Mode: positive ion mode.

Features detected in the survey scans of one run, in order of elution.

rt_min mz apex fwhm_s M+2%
14.85 631.398 3.4e1 7 -
14.85 102.087 3.3e1 7 -
14.86 615.403 7.8e1 16 -
14.87 265.249 8.4e1 13 -
14.87 184.984 7.1e1 32 -
14.87 758.569 3.7e1 6 -
14.87 145.955 3.6e1 36 -
14.87 649.403 3.6e1 4 -
14.87 581.402 2.3e1 10 -
14.87 779.524 5.4e1 7 -
14.87 381.238 4.4e1 15 -
14.87 631.386 3.6e1 4 -
14.87 579.269 2.3e1 4 -
14.88 317.209 3.1e1 4 -
14.89 391.277 4.2e1 16 -
14.89 139.985 3.4e1 4 -
14.89 756.541 3.2e1 10 -
14.89 650.411 2.3e1 8 -
14.90 605.105 5.6e1 30 -
14.90 140.985 5.3e1 8 -
14.90 790.491 2.3e1 6 -
14.91 732.556 6.3e1 17 -
14.91 472.246 6.3e1 22 -
14.91 600.419 5.7e1 5 -
14.91 507.186 5.3e1 5 -
14.91 383.249 2.8e1 3 -
14.91 671.388 2.4e1 3 -
14.92 243.881 9.8e1 46 -
14.92 339.157 5.1e1 7 -
14.92 494.321 3.3e1 30 -
14.92 269.173 2.5e1 6 -
14.92 608.263 7.0e1 3 -
14.93 245.878 4.3e1 9 -
14.93 186.982 2.4e1 8 -
14.94 684.202 2.6e1 3 -
14.95 281.243 9.7e1 5 -
14.95 487.215 7.9e1 18 -
14.95 432.253 4.8e1 8 -
14.95 245.227 3.7e1 4 -
14.95 284.911 3.1e1 4 -
14.96 337.164 1.0e2 9 -
14.96 336.320 4.7e1 9 -
14.96 229.138 3.5e1 17 -
14.96 101.965 3.3e1 20 -
14.97 354.331 7.4e1 6 -
14.97 265.253 4.8e1 5 -
14.97 695.293 3.5e1 3 -
14.98 171.147 2.5e1 11 -
14.98 1091.500 3.8e1 8 -
14.99 701.250 8.0e1 8 -
14.99 627.272 6.6e1 6 -
14.99 601.426 3.1e1 4 -
14.99 738.501 2.4e1 10 -
14.99 991.538 2.3e1 8 -
15.00 730.198 2.6e1 3 -
15.01 143.959 8.2e1 52 -
15.01 1245.535 6.8e1 8 -
15.01 683.246 5.5e1 5 -
15.01 710.277 5.1e1 8 -
15.01 605.113 3.5e1 5 -
15.01 770.452 2.5e1 5 -
15.02 622.529 9.7e1 6 -
15.02 694.280 9.6e1 10 -
15.02 699.258 8.5e1 9 -
15.02 749.479 6.9e1 5 -
15.02 717.243 6.2e1 4 -
15.02 721.265 5.8e1 8 -
15.02 684.233 4.9e1 5 -
15.02 756.538 4.0e1 3 -
15.02 144.983 3.9e1 9 -
15.02 729.176 3.1e1 5 -
15.02 731.234 2.7e1 7 -
15.02 1255.520 2.6e1 5 -
15.02 153.126 2.5e1 9 -
15.03 691.248 7.2e1 6 -
15.03 1279.488 7.0e1 9 -
15.03 778.526 6.3e1 6 -
15.03 177.050 5.5e1 4 -
15.03 117.960 5.5e1 32 -
15.03 611.459 4.8e1 14 -
15.03 735.244 4.7e1 5 -
15.03 737.270 4.6e1 5 -
15.03 700.246 4.3e1 6 -
15.03 367.329 2.8e1 11 -
15.03 797.486 2.5e1 7 -
15.03 1257.526 9.7e1 8 46
15.03 719.252 9.5e1 7 -
15.03 626.282 7.7e1 6 -
15.03 708.260 7.2e1 9 -
15.03 796.515 5.1e1 7 -
15.03 668.241 4.2e1 5 -
15.03 607.279 3.8e1 8 -
15.03 112.515 3.4e1 26 -
15.03 494.316 2.8e1 3 -
15.04 686.250 8.3e1 7 -
15.04 619.251 7.9e1 10 -
15.04 704.254 7.6e1 9 -
15.04 691.235 7.3e1 5 -
15.04 657.256 6.4e1 5 -
15.04 801.466 5.9e1 8 -
